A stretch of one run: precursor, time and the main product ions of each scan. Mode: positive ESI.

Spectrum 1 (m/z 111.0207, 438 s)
Mass = 89.005 99.013 101.009 106.015 109.019
height = 72 97 81 100 75

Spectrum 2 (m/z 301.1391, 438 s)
Mass = 127.075 145.076 151.030 172.095 181.942 211.988 215.065 218.114 235.239 253.248 264.275 283.176 284.264 301.138
height = 32 29 48 36 24 3 14 24 29 26 20 28 36 100

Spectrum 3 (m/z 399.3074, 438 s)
Mass = 139.022 144.037 151.152 198.859 212.087 214.025 217.108 219.178 233.076 257.151 261.123 265.148 267.149 271.243 284.949 286.013 315.145 334.082 356.883 380.337 397.117 397.291 399.305
height = 22 19 12 22 15 24 8 20 15 27 23 14 19 17 21 36 22 27 13 21 13 16 100

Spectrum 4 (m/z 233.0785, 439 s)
Mass = 86.057 87.049 88.048 120.914 140.987 145.055 151.943 158.079 171.118 172.100 173.101 177.068 187.046 190.104 191.109 201.140 210.252 211.144 215.039 216.107 233.079
height = 22 18 13 5 17 14 10 15 12 20 14 12 9 11 22 16 4 19 13 2 100

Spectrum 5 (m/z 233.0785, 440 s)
Mass = 87.043 129.069 130.094 152.080 171.079 172.040 172.101 176.032 178.035 190.131 192.154 218.096 233.079
height = 28 18 18 20 17 16 44 25 24 14 24 17 100

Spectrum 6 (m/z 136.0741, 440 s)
Mass = 108.070 136.077
height = 38 100

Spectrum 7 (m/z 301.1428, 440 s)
Mass = 110.109 151.115 157.008 162.131 174.114 182.197 215.103 281.246 283.146 283.267 285.285 299.246 301.143
height = 100 7 55 72 7 71 58 68 80 45 58 41 64

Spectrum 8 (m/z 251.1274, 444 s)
Mass = 117.996 127.057 148.049 149.113 174.067 179.172 184.091 193.139 209.112 234.130
height = 67 80 100 74 87 54 85 93 46 43

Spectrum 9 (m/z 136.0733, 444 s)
Mass = 124.016 136.072
height = 20 100

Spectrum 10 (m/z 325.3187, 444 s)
Mass = 97.101 112.121 143.112 163.062 171.149 181.061 189.165 190.060 224.118 228.121 239.186 265.248 268.102 268.275 283.280 284.113 285.280 303.249 308.926 323.312 325.315
height = 28 45 29 24 24 24 16 23 23 22 32 28 24 24 25 26 31 20 23 58 100

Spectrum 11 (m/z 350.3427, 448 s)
Mass = 125.081 133.088 191.868 193.131 217.073 230.141 230.832 233.079 236.986 248.901 266.182 267.247 280.116 281.119 291.208 291.249 304.250 306.300 308.203 312.363 322.172 331.094 333.196 333.301 334.220 335.294 348.182 350.345
height = 70 13 6 15 71 54 6 63 73 49 42 50 56 46 49 25 36 20 24 48 15 51 29 64 68 42 33 100

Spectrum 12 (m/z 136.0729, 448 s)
Mass = 134.964 135.056 135.075 136.054 136.072
height = 5 13 16 15 100

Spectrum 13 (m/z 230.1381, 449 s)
Mass = 85.104 89.064 114.087 114.968 125.119 148.940 164.155 172.097 174.088 187.171 189.082 190.101
height = 42 70 58 47 50 48 42 100 35 27 40 41

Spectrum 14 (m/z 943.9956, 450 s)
Mass = 222.932 235.150 263.990 266.146 276.838 312.862 343.008 363.923 382.772 416.739 461.151 467.185 470.918 477.069 478.947 480.192 481.242 503.119 508.179 526.023 528.187 537.149 569.285 573.034 605.204 637.123 659.129 670.185 745.026 755.286 765.483 806.684 852.962 897.252 923.466 943.984
height = 27 43 33 28 36 47 43 43 43 38 44 37 27 31 27 38 42 34 30 48 34 41 45 34 50 29 38 37 40 32 33 40 32 41 34 100

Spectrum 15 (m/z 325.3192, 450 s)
Mass = 90.055 96.054 100.076 165.951 168.179 189.025 190.971 217.064 225.063 268.281 268.737 278.093 278.199 280.293 282.006 283.979 285.280 298.198 308.206 311.170 313.214 320.302 321.170 323.251
height = 57 65 69 58 82 36 71 54 79 86 8 50 40 44 71 40 64 42 53 39 49 60 56 100

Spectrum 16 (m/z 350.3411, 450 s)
Mass = 91.054 134.969 150.054 151.093 164.928 171.147 173.085 175.028 194.995 196.121 200.869 207.176 211.017 217.081 232.136 240.088 294.133 304.257 308.339 309.006 312.314 320.287 321.192 321.316 332.191 333.323 339.250 339.416 340.226 340.853 341.349 350.341
height = 93 83 8 69 76 85 66 25 73 86 92 100 80 64 97 69 47 56 92 86 20 73 90 15 80 71 32 14 36 68 61 86

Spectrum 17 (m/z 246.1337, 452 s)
Mass = 87.043 101.064 124.095 149.086 149.110 151.110 159.113 160.979 161.024 163.003 172.093 176.095 180.978 182.992 184.982 186.107 194.132 203.132 210.137 213.212 230.126 236.252
height = 40 73 66 73 37 61 37 46 72 17 100 45 30 39 39 43 68 62 18 5 35 22

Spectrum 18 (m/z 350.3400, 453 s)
Mass = 95.082 149.130 155.113 160.115 172.105 178.999 180.964 208.090 219.116 223.146 229.155 233.072 238.909 255.048 289.203 290.181 291.975 292.254 295.116 298.037 308.129 308.258 308.318 321.320 331.300 334.114 334.267 344.792 350.345
height = 19 22 21 27 17 21 8 25 17 19 22 18 24 17 24 23 21 13 24 2 21 33 16 14 20 19 16 31 100

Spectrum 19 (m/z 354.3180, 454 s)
Mass = 75.029 80.946 99.059 103.055 113.079 127.091 148.088 168.132 171.095 171.152 173.132 207.190 212.088 237.124 238.912 240.100 271.243 278.827 294.201 295.283 313.200 313.294 314.291 315.297 324.106 331.299 332.302 333.301 333.762 337.181 341.110 341.231 344.305 349.318 352.254 354.320
height = 13 14 13 14 20 12 14 12 15 14 12 13 13 12 22 17 14 12 12 20 12 12 13 12 15 33 14 15 14 13 14 13 14 14 17 100

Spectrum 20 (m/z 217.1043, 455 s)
Mass = 83.090 87.051 105.033 119.037 123.042 128.083 142.875 158.078 160.072 175.089 175.958 186.093 190.087 198.047 217.106
height = 16 17 20 12 19 20 2 20 15 14 12 9 12 13 100

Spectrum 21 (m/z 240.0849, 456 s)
Mass = 80.949 123.119 141.164 158.081 163.078 172.097 173.100 199.081 221.226 240.081
height = 54 30 49 62 70 100 92 35 22 62

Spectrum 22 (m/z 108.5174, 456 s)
Mass = 98.513
height = 100

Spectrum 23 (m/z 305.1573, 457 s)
Mass = 84.048 113.062 121.105 124.085 178.157 180.006 191.163 213.078 220.266 225.967 238.080 247.094 285.264 305.160
height = 57 71 61 66 44 31 54 46 23 19 79 32 38 100

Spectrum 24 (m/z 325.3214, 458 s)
Mass = 85.103 133.031 143.103 179.974 199.156 201.179 204.060 213.096 223.137 240.158 248.907 255.013 258.134 267.270 280.216 283.879 285.282 286.281 286.804 288.923 303.291 323.319 325.321
height = 14 16 11 18 18 19 14 15 12 10 6 10 19 15 14 4 100 13 7 5 16 12 18

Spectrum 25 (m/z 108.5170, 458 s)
Mass = 89.009 93.057 97.032
height = 89 100 95

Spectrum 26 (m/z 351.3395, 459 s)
Mass = 99.064 111.062 111.077 113.073 119.139 123.110 123.939 125.130 137.123 151.096 154.060 169.142 187.119 193.090 206.090 210.073 212.093 216.923 222.045 233.076 240.075 245.235 249.137 251.804 266.068 305.257 307.003 313.295 322.105 327.148 331.303 334.322 349.199 349.286 349.329 351.341
height = 58 76 51 42 55 58 44 53 59 36 46 48 76 46 41 56 37 44 64 51 35 48 35 42 53 44 63 66 52 52 98 34 49 58 47 100

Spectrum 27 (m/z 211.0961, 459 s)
Mass = 89.056 105.037 130.103 136.154 137.942 141.043 149.054 150.064 168.086 170.095 195.117 197.834
height = 82 100 74 39 32 65 85 73 66 66 63 39

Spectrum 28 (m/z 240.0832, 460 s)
Mass = 81.071 85.098 99.117 158.082 172.097 180.070 194.074 196.146 221.226
height = 75 100 80 100 92 89 61 69 69

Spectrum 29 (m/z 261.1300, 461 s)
Mass = 80.944 149.959 172.095 176.077 184.099 191.103 201.103 204.071 216.166 245.076 247.103 252.815 261.127
height = 12 2 13 17 10 21 15 3 17 7 18 2 100

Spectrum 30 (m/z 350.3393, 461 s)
Mass = 100.072 140.115 140.145 156.998 170.074 186.109 206.190 211.190 230.138 232.066 233.076 245.042 245.191 267.247 269.256 274.119 284.050 291.154 292.264 306.317 308.332 316.113 321.188 322.312 343.192 346.844
height = 75 68 51 54 48 61 23 74 94 55 58 52 39 49 100 100 65 25 71 48 67 52 83 61 17 36

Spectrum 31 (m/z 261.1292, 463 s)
Mass = 126.075 127.118 159.073 162.106 171.193 184.094 186.112 199.092 202.139 227.155 235.797 243.132 246.058 259.250 261.129
height = 11 9 11 15 10 14 17 22 14 10 4 13 17 16 100

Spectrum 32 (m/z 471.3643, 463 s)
Mass = 101.061 163.153 172.095 183.078 189.156 204.066 224.056 239.170 240.081 241.062 241.142 254.101 256.104 258.115 265.132 277.123 279.135 329.053 343.214 350.300 380.345 397.898 414.284 422.180 452.367 469.198 469.241 469.323 469.354 469.396 471.363
height = 11 16 13 6 12 7 15 10 14 15 12 15 7 10 9 9 14 11 12 8 14 10 11 20 8 12 16 9 11 12 100

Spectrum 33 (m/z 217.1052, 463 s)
Mass = 87.043 112.073 113.971 121.067 158.082 159.068 174.957 176.077 177.086 198.128 217.105
height = 15 16 28 23 23 16 9 16 3 18 100

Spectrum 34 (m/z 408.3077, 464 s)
Mass = 81.017 82.943 101.059 117.067 122.069 136.068 149.060 171.105 178.114 179.124 192.138 213.061 221.174 222.180 224.079 236.164 249.172 250.175 251.185 252.233 252.255 254.112 267.180 276.144 307.251 349.207 360.330 361.322 362.309 363.274 365.134 369.217 376.315 379.140 406.126 406.319
height = 20 22 30 24 18 18 16 22 22 17 17 19 100 31 26 19 29 74 19 19 18 24 20 22 19 27 22 23 19 18 19 18 23 20 18 88

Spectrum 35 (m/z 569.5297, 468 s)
Mass = 113.085 152.048 155.177 172.103 174.999 178.117 179.126 180.887 182.055 183.046 184.140 199.013 204.134 214.089 240.199 254.094 261.046 288.132 296.203 314.295 315.230 333.287 334.969 337.104 343.137 366.136 382.119 392.212 404.833 429.120 551.617 553.510 566.391 567.390 567.421 569.532
height = 25 18 21 24 21 21 24 23 22 18 19 21 24 23 18 26 28 18 20 23 28 21 24 37 18 17 22 19 19 22 19 21 19 22 18 100

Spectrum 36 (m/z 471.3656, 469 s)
Mass = 85.097 111.119 122.989 166.030 172.092 175.034 175.102 183.051 187.119 192.963 194.088 197.066 197.144 217.076 240.081 245.151 249.183 254.106 257.257 281.099 287.178 295.191 297.286 337.127 339.167 348.190 387.278 394.155 400.898 407.983 430.282 433.286 469.330 469.379 469.409 471.365
height = 12 9 11 9 9 5 10 6 11 8 8 13 7 8 9 6 9 20 10 7 4 6 7 9 12 9 12 7 11 7 7 7 5 13 10 100

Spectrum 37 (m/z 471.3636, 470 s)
Mass = 85.055 144.072 147.114 155.130 173.098 184.980 226.066 226.186 240.085 254.106 266.169 272.043 273.100 281.142 287.192 288.170 296.943 298.164 303.104 307.150 310.294 321.228 327.936 329.173 337.116 365.126 372.192 372.921 387.333 405.817 407.325 430.332 437.023 463.317 469.342 471.363
height = 18 18 27 15 20 18 20 18 17 18 23 18 24 5 18 17 18 22 26 10 25 20 15 18 22 25 28 10 22 11 16 15 17 24 27 100

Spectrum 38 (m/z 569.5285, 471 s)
Mass = 97.048 97.103 113.070 117.039 128.155 131.096 143.091 161.085 172.095 176.095 178.082 186.112 221.199 241.136 245.222 252.126 254.096 295.154 299.243 318.252 327.195 331.305 337.068 337.101 338.105 343.037 349.300 419.158 469.375 496.651 512.289 534.107 543.921 566.594 566.987 569.529
height = 9 8 9 10 8 10 8 11 10 9 7 9 7 8 8 7 8 9 8 7 9 15 10 15 8 8 8 9 8 8 12 10 9 10 9 100

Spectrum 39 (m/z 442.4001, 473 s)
Mass = 124.078 133.086 135.082 163.014 164.923 184.888 191.001 202.102 206.921 217.082 224.074 226.219 227.126 231.140 245.104 250.176 255.115 257.244 291.157 295.195 296.166 301.213 307.987 308.011 315.767 331.931 335.144 344.766 355.214 373.232 376.315 398.009 407.220 409.732 440.308 440.446
height = 55 100 53 12 37 54 15 38 47 44 27 37 52 46 43 45 42 43 32 43 34 30 16 27 5 5 40 44 27 34 51 16 51 55 46 51

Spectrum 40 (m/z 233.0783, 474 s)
Mass = 87.047 130.092 171.001 172.096 173.072 173.103 176.082 190.101 190.131 191.114 206.139 211.086 215.068 215.106 216.099 220.177 233.080
height = 20 11 12 42 3 13 18 14 6 16 12 9 13 13 10 8 100

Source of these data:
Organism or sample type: Homo sapiens
Mass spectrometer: maXis (Bruker Daltonics maXis series)
Preparation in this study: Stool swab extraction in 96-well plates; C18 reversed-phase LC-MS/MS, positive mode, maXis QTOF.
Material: human stool
Study: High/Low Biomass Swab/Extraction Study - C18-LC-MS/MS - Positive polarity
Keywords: HighBiomass, LowBiomass
